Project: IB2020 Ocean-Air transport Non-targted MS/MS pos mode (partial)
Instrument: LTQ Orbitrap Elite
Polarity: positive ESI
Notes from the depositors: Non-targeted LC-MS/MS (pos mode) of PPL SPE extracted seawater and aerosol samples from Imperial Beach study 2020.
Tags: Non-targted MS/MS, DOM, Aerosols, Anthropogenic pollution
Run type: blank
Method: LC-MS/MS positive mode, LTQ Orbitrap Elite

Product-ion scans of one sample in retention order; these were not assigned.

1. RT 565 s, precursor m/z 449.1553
S (50-100%): 421.1338	426.1389	444.1496
M (10-50%): 403.1223	408.1267	449.1546
W (0-10%): 383.0962

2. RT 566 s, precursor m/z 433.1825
S (50-100%): 405.1609	423.1716
M (10-50%): 428.1766
W (0-10%): 319.1887	351.1285	387.1480	415.2733

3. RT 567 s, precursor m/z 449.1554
S (50-100%): 421.1335	426.1386	444.1496
M (10-50%): 403.1225	408.1266	449.1540
W (0-10%): 383.0964

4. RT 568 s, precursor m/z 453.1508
S (50-100%): 448.1457
M (10-50%): 234.0705	235.0783	248.0863	249.0941	290.1339	341.0487	350.1788	425.1301	430.1346

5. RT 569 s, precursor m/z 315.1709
S (50-100%): 170.0854	315.1706
M (10-50%): 154.1083
W (0-10%): 153.1022	186.1648	297.3336

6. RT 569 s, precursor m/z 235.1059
S (50-100%): 235.1056
M (10-50%): 111.0532	151.0387

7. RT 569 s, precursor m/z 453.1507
S (50-100%): 248.0858	425.1301	448.1458
M (10-50%): 234.0704	235.0779	290.1320	313.0181	341.0512	355.0667	430.1359

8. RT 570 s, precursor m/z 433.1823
S (50-100%): 405.1612	415.2741	423.1713
M (10-50%): 345.2734	371.2903	428.1765
W (0-10%): 75.0577	90.9068	205.2228	272.9277

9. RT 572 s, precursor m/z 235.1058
S (50-100%): 235.1057
M (10-50%): 111.0533	151.0387

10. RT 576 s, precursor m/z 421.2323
S (50-100%): 321.1430	421.2342
M (10-50%): 146.9785	221.0547
W (0-10%): 146.9903	203.0441

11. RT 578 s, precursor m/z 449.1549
S (50-100%): 421.1336
M (10-50%): 383.0968	403.1225	426.1395
W (0-10%): 385.1097	444.1512

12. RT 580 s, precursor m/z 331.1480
S (50-100%): 170.0854	331.1475
M (10-50%): 154.1085	164.0009	179.0529	186.1646	202.1416
W (0-10%): 114.9612	145.9901	234.1129

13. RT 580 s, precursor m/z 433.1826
S (50-100%): 415.2717
M (10-50%): 105.9751	122.9629	319.1890	345.2747
W (0-10%): 158.0618	294.0297	365.3440	380.7006	403.1906

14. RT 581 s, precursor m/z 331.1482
S (50-100%): 164.0011	202.1420	331.1480
M (10-50%): 145.9905	154.1085	170.0856	179.0532	186.1649
W (0-10%): 234.1145

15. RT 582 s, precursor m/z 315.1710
S (50-100%): 170.0852	315.1702
M (10-50%): 154.1081
W (0-10%): 114.9609	153.1022	186.1642

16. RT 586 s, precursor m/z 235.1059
S (50-100%): 235.1055
M (10-50%): 111.0532	151.0386

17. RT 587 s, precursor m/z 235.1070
S (50-100%): 235.1056
M (10-50%): 111.0532	151.0387

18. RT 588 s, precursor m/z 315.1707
S (50-100%): 170.0853	315.1702
M (10-50%): 154.1081
W (0-10%): 153.1017	186.1647

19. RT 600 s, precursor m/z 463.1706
S (50-100%): 435.1494
M (10-50%): 349.2705	397.1122	417.1378	440.1544	458.1652
W (0-10%): 291.2293	363.2868	422.1415	463.1759

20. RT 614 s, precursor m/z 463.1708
S (50-100%): 435.1489
M (10-50%): 397.1118	399.1272	417.1380	440.1537
W (0-10%): 381.1142	458.1666

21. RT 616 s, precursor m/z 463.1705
S (50-100%): 435.1490
M (10-50%): 397.1133	417.1382	440.1543
W (0-10%): 381.1203	399.1254	403.3168	458.1643

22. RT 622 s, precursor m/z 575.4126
S (50-100%): 575.4117
W (0-10%): 455.3300

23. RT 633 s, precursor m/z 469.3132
S (50-100%): 469.3107
M (10-50%): 89.0595	133.0853
W (0-10%): 138.8895	187.8870	219.7604	265.8842	336.9663	343.2211	451.2316

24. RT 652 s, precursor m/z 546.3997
S (50-100%): 73.0282	87.0433	133.0856	159.0636
M (10-50%): 60.0892	122.9856	182.9349	226.1322	442.0009	460.0431

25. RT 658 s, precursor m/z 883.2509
S (50-100%): 58.9239	65.9962	121.8845	135.9871	229.0065	260.9930	335.8296	462.8478

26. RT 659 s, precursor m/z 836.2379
S (50-100%): 167.0552	239.0945	241.0917	299.0608	300.0614	301.0590	357.0674	361.0251
M (10-50%): 355.0695	356.0694

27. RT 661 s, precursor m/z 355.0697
S (50-100%): 91.0570	285.0089
M (10-50%): 114.0730	268.9777	286.9880	303.0195	355.0702
W (0-10%): 73.0465

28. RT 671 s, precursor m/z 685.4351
S (50-100%): 685.4344

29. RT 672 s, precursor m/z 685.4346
S (50-100%): 685.4343
W (0-10%): 670.4090

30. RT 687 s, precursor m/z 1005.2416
S (50-100%): 1005.2413
W (0-10%): 66.0501	435.5175	470.9757

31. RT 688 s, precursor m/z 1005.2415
S (50-100%): 1005.2407
W (0-10%): 84.0222	93.9407	146.1156	159.8820	172.0466	474.9595	654.1285	691.9712	700.2953

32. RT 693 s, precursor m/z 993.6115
S (50-100%): 993.6092
M (10-50%): 481.2737	535.3229	681.3809
W (0-10%): 224.1366	313.2374	538.1904	813.2871	816.1050	960.5396

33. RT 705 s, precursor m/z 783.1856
S (50-100%): 783.1851
W (0-10%): 59.0696	254.1191	279.1418	342.1499	364.3064	511.6731	573.6010	692.5491	771.6272

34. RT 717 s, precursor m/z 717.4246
S (50-100%): 669.4023	702.3996
M (10-50%): 228.1493	402.2883	416.3047	441.2134	481.2458	497.2783	687.4144
W (0-10%): 514.2407

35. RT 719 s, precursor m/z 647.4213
S (50-100%): 647.4202
M (10-50%): 479.2346	535.2957	591.3583
W (0-10%): 148.0021	242.8434	278.1351	423.1667	593.1118	622.8146

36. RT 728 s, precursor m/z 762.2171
S (50-100%): 167.0550	299.0609	300.0614	301.0589	361.0256
M (10-50%): 91.0570	239.0944	302.0586	359.0279	360.0283

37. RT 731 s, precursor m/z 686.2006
S (50-100%): 359.0276	360.0279	361.0256
M (10-50%): 91.0570	167.0550	225.0425	239.0944	299.0613	355.0688	357.0670

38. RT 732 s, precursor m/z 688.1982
S (50-100%): 361.0258
M (10-50%): 91.0569	167.0551	239.0947	241.0912	357.0666	359.0256	360.0276	362.0251	363.0231

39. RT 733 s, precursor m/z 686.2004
S (50-100%): 359.0276	361.0254
M (10-50%): 91.0570	167.0550	225.0426	239.0945	299.0606	355.0689	357.0673	360.0278

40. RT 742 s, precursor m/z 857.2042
S (50-100%): 857.2038
W (0-10%): 71.0628	77.9465	171.8046	263.2668	319.9387	437.5254	521.9969

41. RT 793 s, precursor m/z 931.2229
S (50-100%): 931.2211
W (0-10%): 62.0275	70.0957	83.1038	99.8611	135.9601	205.8859	283.7605	354.4255	436.7641

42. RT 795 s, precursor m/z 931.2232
S (50-100%): 931.2220
W (0-10%): 91.9632	197.7837	310.6700	421.9893	432.0029	435.4793	553.7831	646.9603	929.6563

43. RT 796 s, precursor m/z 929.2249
S (50-100%): 929.2231
W (0-10%): 74.9316	120.9203	121.0651	265.2294	276.7601	345.9226	412.8882	544.7634	700.4023

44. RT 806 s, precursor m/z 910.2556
S (50-100%): 167.0553	239.0944	299.0613	301.0587	357.0671	359.0275	360.0281	361.0259
M (10-50%): 225.0421	355.0682

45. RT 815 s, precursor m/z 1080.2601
S (50-100%): 1080.2589
W (0-10%): 64.0618	232.8876	268.9746	278.0590	523.8586	546.8024	546.8837	577.2077	790.7419

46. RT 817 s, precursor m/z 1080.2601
S (50-100%): 1080.2584
W (0-10%): 56.9364	98.9083	117.9260	120.0066	128.8303	305.9990	659.2411	1045.3213	1051.5269

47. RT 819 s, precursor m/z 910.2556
S (50-100%): 167.0551	239.0945	299.0609	301.0589	357.0675	359.0284	360.0268	361.0256
M (10-50%): 225.0424	241.0913

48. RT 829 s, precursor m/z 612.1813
S (50-100%): 239.0945	355.0696	357.0669
M (10-50%): 91.0570	167.0550	241.0915	285.0085	299.0612	301.0589	356.0691

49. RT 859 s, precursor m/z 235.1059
S (50-100%): 235.1056
M (10-50%): 111.0532	151.0386
W (0-10%): 113.9631	131.9742

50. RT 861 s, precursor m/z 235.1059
S (50-100%): 235.1058
M (10-50%): 111.0534	151.0388
W (0-10%): 131.9741

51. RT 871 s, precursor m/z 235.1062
S (50-100%): 235.1057
M (10-50%): 111.0532	151.0387

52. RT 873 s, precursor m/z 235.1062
S (50-100%): 235.1054
M (10-50%): 111.0532	151.0386

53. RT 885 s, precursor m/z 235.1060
S (50-100%): 235.1054
M (10-50%): 111.0531	151.0385
W (0-10%): 131.9738

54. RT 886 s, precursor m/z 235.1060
S (50-100%): 235.1059
M (10-50%): 111.0534	151.0388

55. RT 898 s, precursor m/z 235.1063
S (50-100%): 235.1056
M (10-50%): 111.0532	151.0387

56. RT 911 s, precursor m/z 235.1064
S (50-100%): 235.1056
M (10-50%): 111.0533	151.0387
W (0-10%): 67.0887	99.9025	122.8360	138.1825	193.1226
